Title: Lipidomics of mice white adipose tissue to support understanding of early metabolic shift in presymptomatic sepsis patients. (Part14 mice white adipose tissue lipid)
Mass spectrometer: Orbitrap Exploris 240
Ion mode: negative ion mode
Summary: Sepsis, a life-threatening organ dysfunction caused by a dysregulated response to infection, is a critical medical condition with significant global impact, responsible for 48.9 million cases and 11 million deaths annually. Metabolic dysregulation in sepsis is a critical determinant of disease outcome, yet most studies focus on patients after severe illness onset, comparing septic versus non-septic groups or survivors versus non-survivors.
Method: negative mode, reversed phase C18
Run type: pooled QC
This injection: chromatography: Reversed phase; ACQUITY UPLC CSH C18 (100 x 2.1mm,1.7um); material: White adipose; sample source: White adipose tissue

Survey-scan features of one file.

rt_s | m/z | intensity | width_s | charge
334 | 744.052 | 5.9e5 | 5 | 1
334 | 901.038 | 4.6e5 | 7 | 1
334 | 744.210 | 3.4e5 | 4 | -
335 | 1488.286 | 2.8e6 | 5 | 1
335 | 811.127 | 1.0e6 | 5 | 1
335 | 938.042 | 5.4e5 | 6 | 1
335 | 836.034 | 6.5e5 | 6 | 1
335 | 895.009 | 3.5e5 | 5 | 1
336 | 939.161 | 3.8e5 | 10 | 1
338 | 819.137 | 4.5e5 | 9 | -
338 | 210.950 | 3.5e5 | 23 | -
339 | 692.466 | 2.3e6 | 7 | 1
339 | 884.055 | 1.1e6 | 14 | -
339 | 774.529 | 9.2e5 | 8 | 1
339 | 953.212 | 3.9e5 | 5 | 1
340 | 219.845 | 3.9e5 | 18 | -
340 | 1000.130 | 3.4e5 | 7 | -
341 | 1020.018 | 3.6e6 | 7 | 1
341 | 1038.078 | 3.5e6 | 6 | 1
341 | 1018.020 | 2.6e6 | 7 | 1
341 | 1064.027 | 3.9e5 | 6 | 1
341 | 1026.059 | 3.5e5 | 7 | 1
341 | 956.154 | 2.6e6 | 7 | 1
341 | 929.132 | 2.2e6 | 8 | 1
341 | 849.111 | 1.9e6 | 6 | 1
341 | 983.051 | 6.2e5 | 6 | 1
341 | 1055.129 | 6.0e5 | 6 | 1
341 | 965.157 | 4.3e5 | 6 | 1
341 | 878.145 | 3.7e5 | 8 | 1
342 | 1007.148 | 3.1e6 | 8 | 1
342 | 206.973 | 1.3e6 | 39 | -
342 | 1066.025 | 4.9e5 | 6 | 1
343 | 821.113 | 7.9e5 | 6 | 1
343 | 1014.084 | 5.2e5 | 5 | 1
343 | 874.560 | 4.1e5 | 14 | -
344 | 883.534 | 2.5e6 | 6 | 1
345 | 256.955 | 3.7e5 | 23 | -
346 | 829.115 | 3.5e6 | 6 | 1
346 | 848.040 | 2.9e6 | 6 | 1
346 | 840.009 | 2.7e6 | 6 | 1
346 | 857.131 | 2.1e6 | 6 | 1
346 | 892.085 | 2.0e6 | 7 | 1
346 | 878.032 | 2.0e6 | 6 | -
346 | 779.116 | 1.5e6 | 6 | 1
346 | 868.003 | 1.5e6 | 6 | 1
346 | 859.112 | 1.5e6 | 6 | 1
346 | 873.159 | 1.5e6 | 27 | -
346 | 858.069 | 1.3e6 | 6 | 1
346 | 881.030 | 1.2e6 | 5 | -
346 | 793.136 | 7.1e5 | 5 | 1
346 | 801.119 | 4.6e5 | 6 | -
346 | 807.137 | 4.0e5 | 3 | -
346 | 864.090 | 3.4e5 | 5 | -
347 | 838.011 | 2.2e6 | 6 | 1
347 | 824.544 | 8.3e5 | 8 | 1
347 | 937.998 | 7.8e5 | 6 | 1
347 | 948.025 | 5.2e5 | 5 | 1
347 | 653.088 | 4.5e5 | 6 | 1
347 | 747.115 | 2.0e6 | 5 | 1
347 | 727.108 | 1.6e6 | 5 | 1
347 | 952.051 | 1.3e6 | 6 | 1
347 | 655.067 | 1.3e6 | 6 | 1
347 | 853.137 | 8.3e5 | 5 | 1
347 | 829.980 | 7.1e5 | 6 | 1
347 | 962.080 | 6.8e5 | 6 | 1
347 | 919.075 | 5.4e5 | 6 | 1
347 | 929.967 | 5.1e5 | 5 | 1
347 | 927.969 | 4.3e5 | 5 | 1
347 | 669.120 | 3.9e5 | 6 | 1
347 | 922.076 | 3.9e5 | 5 | 1
348 | 944.020 | 1.1e6 | 5 | 1
348 | 979.129 | 7.3e5 | 5 | 1
348 | 880.153 | 7.1e5 | 6 | 1
348 | 942.023 | 7.0e5 | 6 | 1
348 | 988.030 | 5.3e5 | 5 | 1
348 | 827.983 | 4.3e5 | 7 | -
348 | 979.998 | 4.1e5 | 5 | 1
349 | 806.533 | 3.8e5 | 8 | 1
350 | 964.078 | 6.0e5 | 10 | -
350 | 966.080 | 3.8e5 | 8 | 1
350 | 983.127 | 3.6e5 | 16 | 1
350 | 595.101 | 3.4e5 | 7 | -
350 | 1064.028 | 4.0e5 | 7 | 1
350 | 1052.128 | 3.5e5 | 7 | -
351 | 849.111 | 3.1e6 | 6 | 1
351 | 876.147 | 1.6e6 | 8 | -
351 | 983.051 | 8.1e5 | 6 | 1
351 | 965.156 | 6.7e5 | 6 | 1
351 | 952.139 | 5.8e5 | 8 | -
351 | 731.065 | 4.9e5 | 8 | 1
351 | 1016.024 | 4.0e5 | 6 | 1
351 | 1053.132 | 3.8e5 | 6 | 1
351 | 1043.018 | 3.6e5 | 6 | 1
351 | 1051.056 | 3.5e5 | 6 | 1
352 | 877.145 | 1.5e6 | 6 | 1
352 | 821.113 | 1.0e6 | 6 | 1
352 | 1026.060 | 5.7e5 | 6 | 1
352 | 1066.027 | 5.4e5 | 6 | 1
352 | 965.081 | 4.9e5 | 9 | -
352 | 1055.130 | 4.8e5 | 6 | 1
352 | 1055.994 | 3.9e5 | 7 | 1
353 | 680.466 | 5.3e5 | 6 | 1
353 | 733.550 | 3.4e5 | 8 | -
354 | 778.045 | 3.0e6 | 5 | 1
354 | 798.102 | 1.1e6 | 6 | 1
354 | 883.058 | 7.4e5 | 5 | -
354 | 882.057 | 7.4e5 | 5 | -
354 | 249.978 | 3.7e5 | 69 | -
354 | 741.154 | 3.6e5 | 5 | 1
355 | 780.042 | 3.4e6 | 5 | 1
355 | 788.073 | 2.9e6 | 5 | 1
355 | 893.090 | 1.0e6 | 5 | -
355 | 770.013 | 9.7e5 | 5 | 1
355 | 768.016 | 8.1e5 | 5 | 1
355 | 371.066 | 3.6e5 | 6 | 1
356 | 894.087 | 1.2e6 | 5 | 1
356 | 902.113 | 7.1e5 | 6 | -
356 | 937.995 | 3.4e5 | 5 | -
358 | 891.059 | 9.0e5 | 8 | -
358 | 916.009 | 3.8e5 | 8 | 1
359 | 815.140 | 8.5e5 | 8 | 1
359 | 833.034 | 5.7e5 | 7 | 1
359 | 873.099 | 3.6e5 | 6 | -
359 | 831.112 | 7.6e5 | 8 | -
359 | 653.089 | 6.6e5 | 6 | -
359 | 744.227 | 4.4e5 | 5 | -
359 | 928.015 | 3.7e5 | 7 | -
359 | 1470.277 | 3.6e5 | 5 | 1
359 | 826.062 | 3.4e5 | 8 | -
359 | 744.070 | 3.3e5 | 5 | -
359 | 744.210 | 3.3e5 | 3 | -
360 | 888.061 | 3.1e6 | 8 | 1
360 | 671.099 | 2.1e6 | 6 | 1
360 | 800.544 | 1.4e6 | 9 | 1
360 | 866.008 | 6.4e5 | 8 | 1
360 | 905.113 | 6.1e5 | 8 | 1
360 | 654.088 | 5.2e5 | 6 | -
360 | 744.052 | 4.4e5 | 7 | 1
360 | 877.040 | 4.3e5 | 9 | -
360 | 930.014 | 4.0e5 | 6 | 1
360 | 791.238 | 3.5e5 | 5 | -
361 | 891.012 | 7.0e5 | 7 | 1
361 | 802.123 | 6.4e5 | 9 | -
361 | 905.976 | 6.4e5 | 7 | 1
361 | 786.110 | 3.3e5 | 6 | 1
361 | 833.110 | 5.9e5 | 8 | 1
361 | 832.111 | 5.0e5 | 8 | -
361 | 903.980 | 4.7e5 | 7 | 1
361 | 938.043 | 4.2e5 | 5 | -
361 | 914.010 | 3.5e5 | 8 | 1
362 | 876.039 | 7.1e5 | 7 | -
362 | 1079.984 | 4.3e5 | 6 | 1
363 | 1088.016 | 5.0e5 | 4 | 1
363 | 1077.986 | 3.7e5 | 3 | 1
364 | 846.011 | 1.2e6 | 3 | 1
364 | 844.015 | 9.5e5 | 3 | 1
364 | 1090.014 | 6.7e5 | 4 | 1
364 | 1069.096 | 3.8e5 | 5 | 1
365 | 856.040 | 3.5e6 | 3 | 1
365 | 854.042 | 2.8e6 | 3 | 1
365 | 864.070 | 2.8e6 | 3 | 1
365 | 874.100 | 1.0e6 | 3 | 1
365 | 817.150 | 7.8e5 | 4 | 1
365 | 880.118 | 4.7e5 | 3 | -
365 | 719.149 | 3.6e6 | 4 | 1
365 | 746.168 | 2.5e6 | 3 | -
365 | 747.170 | 2.0e6 | 3 | -
365 | 748.169 | 1.6e6 | 3 | 1
367 | 978.131 | 1.6e6 | 5 | -
367 | 730.246 | 1.6e6 | 3 | -
367 | 850.561 | 1.4e6 | 8 | 1
367 | 669.119 | 1.1e6 | 3 | 1
367 | 567.087 | 7.6e5 | 4 | -
367 | 568.089 | 6.0e5 | 3 | -
367 | 668.143 | 4.3e5 | 3 | -
367 | 683.172 | 3.6e6 | 5 | 1
367 | 773.205 | 2.0e6 | 5 | 1
367 | 713.145 | 1.9e6 | 5 | 1
367 | 639.126 | 1.7e6 | 5 | 1
368 | 959.072 | 3.6e6 | 16 | 1
368 | 957.072 | 3.5e6 | 16 | -
368 | 653.086 | 6.9e5 | 3 | -
368 | 507.121 | 5.1e5 | 3 | -
368 | 913.191 | 9.8e5 | 6 | -
368 | 971.101 | 9.3e5 | 5 | -
368 | 686.171 | 8.3e5 | 4 | 1
369 | 807.101 | 1.4e6 | 8 | -
369 | 243.053 | 1.3e6 | 8 | -
369 | 1003.091 | 8.8e5 | 6 | -
369 | 1016.085 | 8.4e5 | 12 | -
369 | 219.807 | 8.1e5 | 7 | -
369 | 996.045 | 7.1e5 | 12 | -
370 | 994.046 | 1.2e6 | 10 | -
370 | 946.204 | 1.1e6 | 5 | -
370 | 317.072 | 1.1e6 | 6 | -
370 | 922.104 | 9.3e5 | 7 | -
370 | 992.047 | 7.6e5 | 7 | -
370 | 219.801 | 5.9e5 | 6 | -
370 | 902.216 | 2.1e6 | 7 | -
370 | 655.158 | 1.7e6 | 8 | 1
